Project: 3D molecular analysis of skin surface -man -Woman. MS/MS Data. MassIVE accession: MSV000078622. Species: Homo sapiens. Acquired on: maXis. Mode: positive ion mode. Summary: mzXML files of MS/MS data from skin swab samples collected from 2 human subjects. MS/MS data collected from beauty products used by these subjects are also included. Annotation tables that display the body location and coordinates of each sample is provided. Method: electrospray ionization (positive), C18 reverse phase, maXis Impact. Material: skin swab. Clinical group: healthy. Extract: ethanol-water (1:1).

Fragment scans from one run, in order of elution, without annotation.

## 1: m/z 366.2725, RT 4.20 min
Peak m/z | Int. [%]
361.1755 | 92
358.1373 | 79
351.2150 | 86
349.2002 | 73
347.3062 | 81
338.1766 | 77
331.1576 | 86
326.0709 | 71
318.1242 | 100
310.1458 | 95
304.9527 | 71
272.0560 | 74
162.0752 | 76
161.0937 | 68

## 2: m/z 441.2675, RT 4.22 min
Peak m/z | Int. [%]
439.2285 | 100
425.3111 | 53
425.2730 | 82
423.1335 | 58
390.2627 | 54
369.7616 | 53
297.1488 | 66
245.1224 | 58
235.1252 | 63
209.0757 | 68
191.1090 | 55
157.0525 | 59
153.0851 | 68
139.0760 | 61

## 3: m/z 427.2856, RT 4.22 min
Peak m/z | Int. [%]
425.2402 | 50
412.2376 | 52
393.2800 | 53
371.2095 | 57
331.0992 | 59
325.0256 | 50
269.1160 | 50
260.1520 | 52
239.1338 | 57
229.1276 | 53
227.1307 | 100
171.0973 | 54
167.0711 | 50
102.0985 | 49

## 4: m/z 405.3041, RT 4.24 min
Peak m/z | Int. [%]
387.2377 | 100
378.2204 | 21
369.2153 | 34
317.1801 | 18
245.1333 | 43
243.0360 | 23
227.1529 | 18
227.1208 | 35
223.1456 | 19
218.1498 | 20
217.1409 | 45
207.0919 | 19
170.0526 | 18
125.0948 | 20

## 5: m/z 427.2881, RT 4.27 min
Peak m/z | Int. [%]
425.3435 | 43
425.2518 | 100
400.9663 | 36
398.1936 | 59
395.1971 | 41
392.1803 | 36
391.2271 | 48
383.2617 | 33
316.1468 | 34
297.1664 | 49
153.0878 | 44
137.1304 | 33
123.0447 | 50
113.0405 | 40

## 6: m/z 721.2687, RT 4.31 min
Peak m/z | Int. [%]
719.6564 | 100
718.6772 | 69
661.3788 | 70
642.7191 | 63
588.6896 | 64
532.2003 | 70
490.0780 | 69
397.2445 | 65
381.3389 | 69
375.1078 | 67
331.2152 | 89
248.0882 | 63
191.0677 | 83
162.0421 | 80

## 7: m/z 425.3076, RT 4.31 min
Peak m/z | Int. [%]
423.2349 | 100
423.2046 | 58
408.1342 | 42
363.1710 | 46
362.1440 | 43
347.1976 | 47
323.1770 | 43
264.0408 | 63
205.1550 | 41
183.0632 | 53
127.1062 | 56
110.0663 | 48
107.0824 | 41
105.0738 | 55

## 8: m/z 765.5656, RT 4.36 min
Peak m/z | Int. [%]
763.7029 | 79
762.6804 | 79
748.9370 | 100
727.0850 | 64
647.3759 | 65
603.2170 | 71
516.8198 | 67
483.2920 | 68
480.2517 | 79
426.9381 | 73
419.1528 | 61
248.1704 | 67
233.1344 | 67
217.0850 | 61

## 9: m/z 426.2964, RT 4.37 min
Peak m/z | Int. [%]
426.2927 | 72
407.2076 | 75
397.1544 | 100
393.2614 | 97
337.1789 | 74
326.1110 | 77
319.1727 | 89
309.1308 | 72
269.1429 | 64
240.1016 | 75
212.1521 | 70
209.1182 | 70
162.0552 | 75
149.1396 | 80

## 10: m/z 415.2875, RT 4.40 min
Peak m/z | Int. [%]
415.2826 | 100
396.1195 | 49
384.2052 | 53
382.2728 | 57
326.8118 | 54
315.1215 | 63
303.2247 | 55
239.8547 | 48
228.1220 | 53
223.1016 | 58
181.0470 | 60
144.0603 | 55
125.0952 | 49
109.1061 | 64

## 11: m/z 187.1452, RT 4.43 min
Peak m/z | Int. [%]
156.0622 | 91
145.9250 | 88
145.1064 | 82
138.0716 | 100
133.0668 | 79
127.0956 | 96
113.9653 | 81
95.0853 | 74

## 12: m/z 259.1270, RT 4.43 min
Peak m/z | Int. [%]
259.1304 | 89
257.1255 | 67
236.0946 | 77
188.0874 | 100
173.0117 | 81
166.1625 | 75
153.0809 | 37
148.0240 | 89
133.0462 | 63
125.9964 | 77
119.0820 | 23

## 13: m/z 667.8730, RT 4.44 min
Peak m/z | Int. [%]
665.2810 | 100
664.3637 | 76
656.5806 | 94
419.4999 | 77
392.1775 | 76
385.1237 | 79
360.0580 | 83
287.1871 | 71
267.1230 | 71
261.1235 | 73
248.0956 | 74
235.0988 | 77
222.1283 | 74
219.1074 | 74

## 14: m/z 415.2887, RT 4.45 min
Peak m/z | Int. [%]
397.2535 | 42
397.2155 | 100
395.2728 | 44
311.3005 | 40
297.1565 | 42
290.7217 | 43
239.1589 | 44
231.1060 | 41
227.1314 | 70
209.1143 | 42
208.8778 | 42
172.1278 | 44
167.0587 | 44
99.1108 | 40

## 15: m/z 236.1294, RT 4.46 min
Peak m/z | Int. [%]
234.1474 | 33
234.1022 | 37
233.0858 | 36
216.0951 | 55
209.0463 | 80
202.1254 | 48
201.0798 | 53
195.1002 | 49
192.0709 | 50
177.0869 | 100
153.0264 | 45
149.1275 | 40
114.9402 | 31
107.0518 | 44

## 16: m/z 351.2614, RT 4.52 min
Peak m/z | Int. [%]
322.3027 | 67
313.1720 | 78
309.0546 | 64
307.1368 | 64
293.1400 | 72
292.1221 | 95
289.1365 | 78
282.9034 | 88
255.9241 | 79
253.1902 | 95
253.1459 | 100
251.1330 | 98
233.2291 | 72
188.0438 | 81

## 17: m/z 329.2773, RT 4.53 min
Peak m/z | Int. [%]
327.0756 | 49
321.1676 | 43
311.2152 | 54
293.2124 | 100
279.2300 | 52
275.1931 | 39
274.1620 | 44
274.0294 | 46
272.8751 | 39
247.2032 | 42
210.0303 | 44
173.1210 | 44
153.0859 | 54
143.0808 | 38

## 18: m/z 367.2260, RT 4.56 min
Peak m/z | Int. [%]
365.2346 | 47
365.1911 | 100
365.1368 | 52
359.6652 | 47
350.2507 | 39
349.0041 | 38
346.3065 | 45
333.2078 | 38
283.2144 | 45
277.2049 | 41
273.9837 | 49
240.8456 | 48
205.0902 | 48
120.8803 | 57

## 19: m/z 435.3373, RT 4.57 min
Peak m/z | Int. [%]
433.2612 | 100
420.9965 | 66
418.1715 | 58
415.2211 | 65
355.1313 | 67
349.0108 | 56
334.1235 | 59
331.1147 | 65
295.1941 | 55
290.1045 | 56
286.1084 | 66
272.0630 | 64
209.1367 | 65
209.0763 | 62

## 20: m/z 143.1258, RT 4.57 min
Peak m/z | Int. [%]
132.0173 | 50
131.9596 | 43
125.9895 | 37
124.0491 | 23
121.9647 | 100
112.0189 | 27
111.0375 | 42
103.9551 | 31
98.9800 | 43

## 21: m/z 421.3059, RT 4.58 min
Peak m/z | Int. [%]
419.2527 | 100
419.2176 | 46
375.2437 | 55
374.1266 | 51
330.1196 | 45
283.6933 | 72
267.1648 | 49
267.0770 | 44
266.1087 | 53
237.1320 | 46
227.1898 | 42
186.9752 | 42
182.0527 | 52
121.1428 | 56

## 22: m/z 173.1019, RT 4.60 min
Peak m/z | Int. [%]
158.1149 | 100
154.1265 | 46
135.0784 | 61
114.0141 | 51
113.0175 | 63
100.9879 | 65

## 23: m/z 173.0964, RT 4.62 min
Peak m/z | Int. [%]
171.1343 | 79
171.0695 | 100
165.8059 | 66
158.1173 | 63
158.0072 | 56
157.9297 | 34
155.0989 | 66
152.9576 | 84
130.0128 | 57
106.9922 | 54
97.9316 | 56

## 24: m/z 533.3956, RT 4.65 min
Peak m/z | Int. [%]
531.2847 | 100
531.2444 | 65
531.1533 | 66
491.2916 | 59
446.3235 | 68
443.2847 | 55
415.2262 | 64
379.2404 | 59
296.0906 | 66
265.0806 | 66
231.0939 | 60
191.1123 | 64
107.0868 | 58
91.0536 | 56

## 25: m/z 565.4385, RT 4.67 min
Peak m/z | Int. [%]
563.3469 | 100
562.3392 | 60
474.5556 | 47
449.2841 | 56
422.1938 | 40
420.0742 | 40
384.1432 | 44
367.1117 | 41
359.9555 | 44
335.1830 | 37
257.1918 | 37
221.1295 | 38
210.7573 | 45
75.8895 | 40

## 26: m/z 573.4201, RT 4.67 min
Peak m/z | Int. [%]
573.4222 | 71
571.3223 | 64
559.3136 | 82
498.2193 | 64
496.3110 | 86
489.2867 | 60
435.2765 | 74
375.1705 | 79
371.2337 | 64
363.1265 | 63
227.1221 | 74
199.1262 | 64
197.8953 | 100
98.0399 | 81

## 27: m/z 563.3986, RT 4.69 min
Peak m/z | Int. [%]
561.3400 | 100
545.3674 | 53
542.2710 | 48
514.5961 | 66
501.3868 | 52
475.1582 | 49
379.2054 | 45
376.8181 | 58
357.2307 | 48
332.2200 | 52
323.1492 | 59
249.0363 | 51
209.2507 | 47
173.1004 | 63

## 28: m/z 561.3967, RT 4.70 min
Peak m/z | Int. [%]
559.3322 | 100
541.3121 | 63
490.1805 | 94
481.8360 | 60
475.2580 | 60
427.7237 | 69
391.2590 | 63
387.2737 | 87
358.1303 | 66
317.0713 | 61
306.1463 | 79
262.0500 | 61
248.9107 | 61
96.0949 | 71

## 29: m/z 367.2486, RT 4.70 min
Peak m/z | Int. [%]
365.2739 | 100
365.1886 | 24
365.1300 | 20
349.2007 | 19
333.0403 | 12
308.2758 | 12
307.2677 | 16
296.1316 | 11
243.0989 | 13
241.2345 | 18
229.1225 | 13
223.0839 | 11
195.0972 | 13
93.0757 | 13

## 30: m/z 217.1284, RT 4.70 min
Peak m/z | Int. [%]
204.1192 | 45
153.0190 | 71
146.9941 | 100
142.0373 | 61
133.9404 | 54
112.9899 | 55
97.0041 | 61

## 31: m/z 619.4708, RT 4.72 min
Peak m/z | Int. [%]
617.3672 | 100
617.3113 | 67
605.4866 | 46
565.1454 | 53
561.0840 | 45
525.3552 | 48
469.2635 | 45
395.1537 | 36
388.8770 | 54
365.3024 | 39
331.1723 | 38
309.2075 | 36
209.1596 | 38
205.0812 | 41

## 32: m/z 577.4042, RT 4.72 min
Peak m/z | Int. [%]
570.7703 | 77
527.1494 | 84
517.2130 | 77
445.7599 | 100
425.1426 | 92
323.1168 | 92
322.1802 | 75
265.1413 | 75
251.1290 | 80
250.1555 | 77
168.1097 | 77
164.0142 | 79
163.0751 | 84
144.0819 | 98

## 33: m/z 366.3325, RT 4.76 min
Peak m/z | Int. [%]
325.9382 | 83
321.2878 | 65
307.2686 | 100
301.1421 | 83
279.0928 | 80
275.1208 | 76
269.0970 | 80
240.2216 | 72
211.0981 | 83
201.0768 | 65
196.8606 | 83
186.0292 | 100
148.1157 | 69
127.0975 | 80

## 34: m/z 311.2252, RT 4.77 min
Peak m/z | Int. [%]
309.2355 | 60
309.1743 | 100
294.0938 | 47
293.2114 | 47
290.9353 | 39
275.1962 | 46
273.1866 | 46
253.1641 | 42
227.0066 | 46
207.1641 | 63
149.0593 | 47
146.9482 | 66
134.1038 | 41
111.0814 | 47

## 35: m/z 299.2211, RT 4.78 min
Peak m/z | Int. [%]
280.1577 | 84
266.2595 | 77
257.2387 | 73
256.8409 | 84
240.0924 | 71
215.1364 | 76
215.0459 | 94
213.0369 | 74
149.9353 | 71
149.1325 | 77
148.9986 | 100
141.0641 | 73
132.0538 | 82
84.1082 | 81

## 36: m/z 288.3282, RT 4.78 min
Peak m/z | Int. [%]
288.3249 | 37
286.1149 | 38
273.2523 | 35
272.2521 | 86
260.1525 | 45
254.2402 | 100
241.2313 | 62
225.2201 | 54
197.1231 | 40
193.2004 | 65
156.1712 | 37
149.1298 | 44
106.0964 | 40
81.9648 | 54

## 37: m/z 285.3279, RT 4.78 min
Peak m/z | Int. [%]
283.1670 | 23
273.1142 | 23
268.1641 | 23
241.2344 | 22
240.2294 | 100
233.1402 | 23
224.8797 | 22
192.9847 | 23
175.0327 | 23
165.0889 | 22
122.9477 | 34
109.1061 | 29
106.1005 | 23
87.9902 | 26

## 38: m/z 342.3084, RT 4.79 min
Peak m/z | Int. [%]
340.1634 | 15
327.2149 | 9
298.0935 | 12
296.0800 | 10
276.1583 | 17
241.2318 | 33
240.2305 | 100
231.1723 | 8
227.0576 | 8
183.1739 | 43
163.0634 | 11
127.0795 | 15
107.9803 | 11
90.9378 | 11

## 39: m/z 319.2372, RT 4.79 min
Peak m/z | Int. [%]
317.0109 | 56
304.0778 | 62
302.1825 | 100
300.9660 | 100
283.2373 | 96
283.1904 | 85
265.2132 | 62
259.1328 | 67
255.9837 | 77
210.0095 | 100
189.1282 | 85
185.0858 | 96
184.0773 | 90
173.0715 | 75

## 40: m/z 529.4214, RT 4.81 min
Peak m/z | Int. [%]
527.2751 | 74
526.2996 | 88
511.2962 | 75
508.1510 | 84
469.2072 | 100
453.2446 | 96
447.6777 | 93
393.1700 | 95
379.1972 | 75
356.0464 | 74
340.9307 | 74
313.2236 | 74
297.2213 | 86
148.0357 | 89

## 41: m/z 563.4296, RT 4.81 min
Peak m/z | Int. [%]
561.3533 | 84
522.2759 | 64
500.6646 | 68
472.0696 | 71
462.8490 | 100
449.2750 | 94
427.9002 | 65
374.1876 | 64
372.8875 | 70
353.2431 | 65
213.1153 | 78
189.0816 | 91
183.1038 | 70
155.1061 | 65

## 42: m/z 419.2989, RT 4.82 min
Peak m/z | Int. [%]
417.1850 | 76
417.1541 | 69
399.2364 | 100
380.2210 | 68
375.9644 | 64
356.2342 | 79
336.3712 | 72
329.1363 | 64
245.1414 | 67
227.1268 | 75
217.0580 | 64
193.0095 | 89
171.1030 | 68
110.0622 | 64

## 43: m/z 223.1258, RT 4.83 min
Peak m/z | Int. [%]
214.1043 | 13
184.9613 | 15
183.0016 | 13
182.9532 | 17
178.0576 | 13
177.0534 | 100
177.0235 | 12
167.0370 | 13
163.1132 | 12
149.0229 | 99
121.0305 | 29
120.9260 | 12
112.1452 | 12
103.1430 | 14

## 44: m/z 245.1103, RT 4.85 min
Peak m/z | Int. [%]
225.1215 | 45
219.0096 | 55
216.8385 | 61
212.1490 | 90
210.1335 | 65
206.9120 | 100
189.1692 | 61
189.0105 | 55
185.1156 | 68
176.9759 | 61
161.0231 | 71
129.1156 | 81
128.9506 | 65
103.0722 | 66

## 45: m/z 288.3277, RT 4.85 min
Peak m/z | Int. [%]
273.2162 | 82
245.0830 | 100
224.9573 | 63
195.9096 | 60
163.1132 | 58
154.9104 | 51
125.0974 | 62
113.0617 | 51

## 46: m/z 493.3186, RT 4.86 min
Peak m/z | Int. [%]
491.2866 | 60
491.1472 | 82
477.3554 | 65
476.2777 | 65
475.3270 | 100
459.3023 | 60
281.7555 | 65
279.1992 | 88
270.9774 | 88
237.1133 | 74
228.0632 | 83
218.1240 | 83
207.1039 | 62
117.0727 | 91

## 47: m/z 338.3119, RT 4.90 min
Peak m/z | Int. [%]
325.1839 | 82
321.1591 | 65
301.1729 | 67
299.0561 | 68
279.0726 | 74
263.0589 | 68
261.1065 | 82
257.2715 | 65
256.0758 | 91
234.1317 | 82
217.1257 | 79
207.0722 | 61
205.0440 | 63
186.9857 | 100

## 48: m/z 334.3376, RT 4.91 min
Peak m/z | Int. [%]
332.1397 | 62
332.1071 | 55
317.2764 | 49
316.2833 | 100
315.1637 | 70
295.1252 | 57
284.1689 | 44
278.2388 | 52
197.1342 | 84
195.0747 | 70
188.0131 | 44
167.0661 | 62
96.0772 | 48
95.1121 | 82

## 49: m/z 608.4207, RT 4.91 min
Peak m/z | Int. [%]
606.3501 | 100
605.4009 | 33
593.3492 | 34
563.3060 | 30
533.2113 | 31
530.6410 | 35
514.1981 | 30
495.3174 | 33
365.2070 | 41
338.2644 | 37
335.1823 | 32
311.9604 | 31
221.1321 | 31
182.0980 | 37

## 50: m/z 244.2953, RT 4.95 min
Peak m/z | Int. [%]
236.1151 | 90
226.0748 | 67
206.0511 | 73
205.2150 | 37
204.0845 | 100
202.0797 | 86
199.0022 | 65
191.9712 | 69
187.0945 | 74
171.0326 | 65
134.9994 | 63
130.9992 | 69
127.1467 | 76

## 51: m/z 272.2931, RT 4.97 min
Peak m/z | Int. [%]
255.2513 | 26
254.2439 | 100
251.2265 | 17
251.1351 | 18
248.1480 | 20
236.2386 | 41
224.1460 | 17
191.1422 | 21
188.9748 | 18
148.0719 | 23
127.8500 | 17
118.9925 | 17
109.1060 | 17
99.0769 | 18

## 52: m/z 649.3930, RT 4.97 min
Peak m/z | Int. [%]
613.5485 | 85
595.3237 | 84
461.2874 | 79
435.2922 | 75
433.2725 | 92
385.1924 | 72
369.2150 | 71
267.0765 | 72
227.1593 | 69
217.1520 | 74
216.1093 | 100
131.0516 | 93
111.0464 | 82
109.1039 | 71

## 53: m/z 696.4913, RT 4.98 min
Peak m/z | Int. [%]
694.4285 | 100
694.3661 | 81
693.8925 | 97
693.3683 | 87
664.8743 | 87
651.2692 | 88
632.0781 | 79
630.2982 | 99
621.7438 | 85
607.1226 | 82
559.3548 | 72
507.2495 | 75
177.0631 | 76
172.1379 | 72

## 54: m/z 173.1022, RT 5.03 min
Peak m/z | Int. [%]
166.2108 | 100
130.0036 | 78
129.0908 | 78

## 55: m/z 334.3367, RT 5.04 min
Peak m/z | Int. [%]
332.1732 | 73
320.8462 | 38
317.2028 | 35
316.2874 | 100
298.2778 | 70
287.0924 | 38
287.0553 | 52
280.2617 | 43
272.2175 | 39
251.2335 | 36
223.0842 | 53
219.0571 | 34
218.1185 | 44
150.0891 | 44

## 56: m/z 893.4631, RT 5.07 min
Peak m/z | Int. [%]
890.5568 | 42
579.9458 | 41
521.2087 | 43
509.1170 | 41
505.2179 | 50
493.2290 | 66
358.3188 | 43
355.1180 | 66
337.1301 | 47
327.1578 | 45
315.1573 | 43
203.0960 | 69
177.0505 | 100
137.0600 | 66

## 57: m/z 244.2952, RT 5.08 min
Peak m/z | Int. [%]
221.9679 | 92
217.8628 | 75
210.1598 | 100
206.0391 | 83
205.0330 | 60
183.1015 | 70
156.9832 | 54
128.9824 | 56
86.0245 | 54

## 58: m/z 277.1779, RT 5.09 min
Peak m/z | Int. [%]
275.1076 | 62
261.2129 | 67
261.1324 | 90
239.7900 | 62
235.9778 | 64
218.0329 | 64
211.0721 | 62
210.1133 | 89
207.0524 | 54
189.0516 | 100
187.1356 | 77
111.1150 | 90
108.1127 | 77
88.1078 | 46

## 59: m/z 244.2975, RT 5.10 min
Peak m/z | Int. [%]
230.1024 | 75
230.0330 | 96
227.2585 | 67
227.1865 | 71
224.1492 | 48
212.1114 | 83
211.0923 | 100
209.1509 | 58
192.9405 | 75
185.0479 | 75
181.0202 | 75
146.0978 | 92
115.0724 | 71

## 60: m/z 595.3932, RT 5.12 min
Peak m/z | Int. [%]
593.3183 | 100
509.1473 | 52
503.2817 | 46
482.3422 | 49
482.1717 | 52
476.2469 | 54
470.3803 | 55
391.9240 | 48
366.9890 | 69
301.1729 | 64
217.1902 | 45
209.1306 | 51
151.0802 | 79
123.0800 | 52

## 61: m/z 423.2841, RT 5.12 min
Peak m/z | Int. [%]
421.2837 | 96
420.7140 | 73
413.6859 | 76
413.2327 | 93
394.1571 | 82
380.9507 | 71
366.1927 | 71
360.8276 | 75
347.6697 | 96
275.1965 | 87
243.1240 | 91
241.9673 | 76
162.0980 | 75
142.0490 | 100

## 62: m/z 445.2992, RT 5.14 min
Peak m/z | Int. [%]
443.2128 | 100
442.2326 | 64
427.2563 | 61
396.0992 | 54
358.2274 | 63
347.1205 | 52
310.1912 | 52
309.1056 | 59
301.0692 | 51
257.1787 | 51
220.0501 | 65
213.9992 | 65
171.1367 | 73
91.8928 | 61

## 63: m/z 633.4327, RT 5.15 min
Peak m/z | Int. [%]
629.7334 | 100
518.1993 | 72
445.2200 | 83
415.2415 | 72
319.1826 | 72
302.1890 | 97
293.1897 | 92
272.1510 | 71
246.1612 | 74
245.1381 | 80
227.1237 | 82
209.1017 | 69
171.1419 | 74
165.0529 | 72

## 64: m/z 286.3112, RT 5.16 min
Peak m/z | Int. [%]
277.8109 | 34
276.1019 | 31
269.2880 | 37
268.2611 | 100
266.1830 | 24
263.0138 | 47
244.9950 | 23
227.0532 | 35
226.9315 | 35
179.1507 | 33
149.1297 | 36
146.1242 | 28
135.0457 | 30
118.0872 | 33

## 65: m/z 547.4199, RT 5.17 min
Peak m/z | Int. [%]
545.3187 | 100
529.3675 | 73
511.3457 | 75
508.9769 | 90
459.0208 | 83
456.0325 | 80
443.2422 | 88
389.2418 | 71
387.2332 | 71
374.1992 | 90
359.2380 | 81
171.1316 | 73
153.0927 | 83
107.0826 | 80

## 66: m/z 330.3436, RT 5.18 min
Peak m/z | Int. [%]
313.2877 | 15
312.2881 | 13
311.1556 | 13
295.2812 | 55
294.2766 | 100
293.1392 | 13
277.2462 | 19
264.2663 | 35
263.1432 | 14
228.2395 | 18
175.1250 | 13
111.1213 | 17
109.0999 | 13
84.9939 | 15

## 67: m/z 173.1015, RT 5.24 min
Peak m/z | Int. [%]
171.1397 | 50
157.0448 | 27
155.0239 | 80
153.0609 | 74
130.0060 | 41
129.0773 | 62
120.0763 | 83
104.1337 | 100
84.1083 | 33

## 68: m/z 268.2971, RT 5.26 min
Peak m/z | Int. [%]
250.2519 | 60
249.2065 | 62
238.2495 | 62
233.2229 | 82
233.1561 | 81
225.9919 | 56
209.1169 | 53
209.0910 | 44
181.0207 | 72
166.9818 | 43
163.1213 | 100
156.8937 | 60
131.0521 | 66

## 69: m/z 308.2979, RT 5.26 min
Peak m/z | Int. [%]
306.6834 | 82
306.2166 | 98
306.1887 | 100
291.1974 | 70
251.1139 | 80
247.1091 | 90
247.0591 | 80
245.0655 | 88
243.1707 | 82
227.0582 | 88
221.1032 | 76
134.9998 | 72
128.9871 | 78
123.0826 | 98

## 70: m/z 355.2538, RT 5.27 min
Peak m/z | Int. [%]
353.3004 | 46
353.1620 | 25
335.1616 | 33
314.2151 | 26
310.6938 | 64
295.1860 | 100
283.1141 | 49
258.8997 | 45
256.9883 | 61
217.9453 | 60
197.9572 | 42
153.0218 | 52
140.9463 | 55
119.1319 | 49

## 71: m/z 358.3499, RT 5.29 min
Peak m/z | Int. [%]
356.2237 | 66
356.0997 | 59
337.1425 | 64
333.2657 | 61
319.1800 | 61
314.1653 | 70
307.1956 | 59
263.2435 | 58
248.0921 | 66
238.9282 | 80
236.1218 | 62
200.1075 | 72
189.1285 | 100
106.0781 | 83

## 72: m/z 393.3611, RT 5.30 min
Peak m/z | Int. [%]
377.2352 | 98
349.3232 | 82
335.3042 | 100
333.2362 | 85
307.1882 | 95
290.2500 | 93
270.2539 | 82
268.2603 | 80
241.2097 | 89
211.2341 | 100
161.1292 | 82
156.0768 | 82
127.1154 | 91
95.0831 | 93

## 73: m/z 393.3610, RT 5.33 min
Peak m/z | Int. [%]
391.2204 | 98
391.2139 | 71
376.0764 | 74
374.4572 | 77
366.2195 | 68
330.1698 | 87
301.0626 | 66
290.2457 | 69
274.1050 | 73
268.2649 | 100
207.1497 | 69
192.1258 | 92
185.0343 | 66
145.0988 | 89

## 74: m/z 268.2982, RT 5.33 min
Peak m/z | Int. [%]
249.1429 | 30
248.1575 | 66
223.1164 | 64
221.2210 | 88
201.9639 | 100
183.0958 | 74
166.0440 | 24
160.9776 | 72
130.9993 | 74
110.1166 | 98
94.9570 | 34

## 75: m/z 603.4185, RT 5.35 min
Peak m/z | Int. [%]
600.8450 | 10
586.3295 | 20
585.3247 | 57
568.3209 | 26
567.3158 | 54
549.2885 | 24
416.2329 | 27
415.2298 | 100
398.2188 | 10
397.2198 | 66
379.1991 | 18
227.1254 | 32
141.0828 | 12
125.0950 | 15

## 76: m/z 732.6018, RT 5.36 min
Peak m/z | Int. [%]
700.3893 | 13
648.1594 | 11
453.1637 | 11
441.2330 | 12
437.1906 | 14
346.1609 | 11
319.3014 | 45
318.2971 | 100
317.1805 | 12
316.3206 | 12
279.3285 | 12
234.0981 | 17
137.0653 | 12
133.8618 | 15

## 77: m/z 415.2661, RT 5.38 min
Peak m/z | Int. [%]
413.3020 | 13
413.2698 | 13
355.1949 | 14
353.8534 | 17
337.6868 | 19
286.0275 | 15
281.1417 | 12
253.1927 | 12
143.9768 | 11
135.0805 | 12
133.0667 | 14
120.0886 | 14
119.0843 | 100
107.0868 | 18

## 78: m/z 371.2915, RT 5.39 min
Peak m/z | Int. [%]
334.0506 | 15
323.2314 | 17
312.1471 | 23
311.9783 | 14
311.2125 | 15
310.2338 | 17
269.2685 | 28
268.2603 | 100
264.0219 | 16
232.2205 | 29
149.0958 | 13
132.9059 | 17
129.0569 | 13
112.0968 | 17

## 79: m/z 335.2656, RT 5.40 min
Peak m/z | Int. [%]
333.1913 | 63
333.1277 | 77
300.1384 | 87
289.1495 | 73
275.2037 | 85
266.0731 | 79
258.0835 | 100
257.0774 | 62
233.1345 | 87
229.0745 | 85
217.1727 | 83
209.1196 | 63
197.0759 | 81
143.8791 | 83

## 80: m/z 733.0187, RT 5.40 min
Peak m/z | Int. [%]
731.4369 | 47
730.4269 | 100
699.3278 | 42
693.0319 | 53
425.2048 | 42
399.3627 | 47
335.1467 | 41
326.1399 | 41
317.2062 | 54
240.0647 | 43
199.0308 | 42
167.1077 | 42
125.0931 | 42
124.0847 | 47

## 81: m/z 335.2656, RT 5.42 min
Peak m/z | Int. [%]
333.2082 | 100
333.1310 | 44
318.0146 | 44
317.1882 | 41
312.7065 | 59
296.9986 | 45
293.1358 | 40
278.1927 | 41
277.1758 | 72
245.0545 | 55
218.9685 | 42
216.0686 | 58
171.0980 | 40
114.9529 | 66

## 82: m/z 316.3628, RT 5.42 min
Peak m/z | Int. [%]
314.3485 | 39
300.2857 | 100
282.2804 | 42
281.2115 | 43
279.2319 | 42
276.0890 | 55
273.1900 | 66
264.2678 | 66
251.2522 | 66
234.9946 | 73
151.1525 | 64
148.1230 | 77
107.0888 | 70
95.0851 | 69

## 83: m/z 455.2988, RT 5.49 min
Peak m/z | Int. [%]
453.2419 | 100
453.1944 | 71
439.2589 | 80
409.3548 | 88
395.1303 | 83
393.1509 | 68
345.3217 | 69
345.1848 | 68
329.0718 | 82
321.1026 | 72
311.1389 | 68
246.0525 | 83
225.1038 | 68
138.1345 | 68

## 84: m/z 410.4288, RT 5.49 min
Peak m/z | Int. [%]
408.4091 | 68
408.2041 | 68
403.8172 | 71
368.1419 | 66
349.2439 | 100
339.3346 | 74
338.3486 | 72
331.2921 | 85
328.1519 | 66
328.0113 | 65
318.7639 | 82
259.1715 | 63
210.1193 | 72
93.0700 | 68

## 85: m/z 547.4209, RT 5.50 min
Peak m/z | Int. [%]
545.3456 | 100
545.2318 | 68
527.4011 | 66
474.2997 | 69
407.2316 | 68
392.0074 | 83
379.2559 | 68
377.2278 | 65
340.1416 | 68
331.1364 | 63
291.1969 | 75
227.1268 | 65
125.0931 | 68
116.1402 | 100

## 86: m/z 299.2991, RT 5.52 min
Peak m/z | Int. [%]
297.1216 | 23
290.0943 | 25
283.2831 | 33
282.2774 | 100
265.2491 | 31
263.2336 | 20
259.0190 | 30
256.1336 | 22
254.1469 | 33
252.9902 | 19
221.1620 | 21
170.1232 | 26
165.8033 | 20
165.1172 | 25

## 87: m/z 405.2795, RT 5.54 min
Peak m/z | Int. [%]
403.2451 | 56
403.0253 | 81
373.7606 | 95
373.1414 | 55
364.1925 | 89
362.2695 | 59
349.1967 | 58
346.9838 | 62
322.2587 | 56
249.1429 | 66
245.0605 | 78
234.1136 | 70
217.1287 | 100
196.1213 | 89

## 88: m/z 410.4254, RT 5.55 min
Peak m/z | Int. [%]
408.3021 | 78
407.2444 | 90
377.2081 | 87
373.2221 | 78
368.1644 | 100
353.0526 | 85
316.1292 | 80
307.1218 | 90
269.2569 | 82
246.1427 | 95
210.1046 | 77
145.1012 | 88
142.9613 | 82
115.0809 | 75

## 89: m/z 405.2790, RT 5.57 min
Peak m/z | Int. [%]
403.2321 | 51
396.2337 | 62
382.1593 | 66
373.1638 | 58
371.2403 | 59
354.0660 | 49
346.9313 | 49
343.1349 | 53
337.0976 | 100
305.1192 | 65
295.1659 | 70
290.0189 | 50
225.0853 | 51
171.1340 | 58

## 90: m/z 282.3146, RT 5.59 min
Peak m/z | Int. [%]
265.2552 | 63
247.2367 | 76
240.0982 | 73
228.0933 | 84
221.0789 | 69
203.9030 | 69
201.0175 | 61
193.0759 | 69
183.1362 | 100
175.1696 | 44
139.0668 | 53
105.0739 | 74
105.0435 | 89
85.9266 | 60

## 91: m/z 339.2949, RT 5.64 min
Peak m/z | Int. [%]
337.2294 | 9
337.1050 | 100
336.0540 | 6
323.1991 | 7
295.1972 | 8
282.1733 | 7
281.1746 | 7
273.2524 | 9
258.8574 | 8
185.0967 | 10
183.0662 | 7
132.0995 | 7
129.1428 | 8
115.0852 | 7
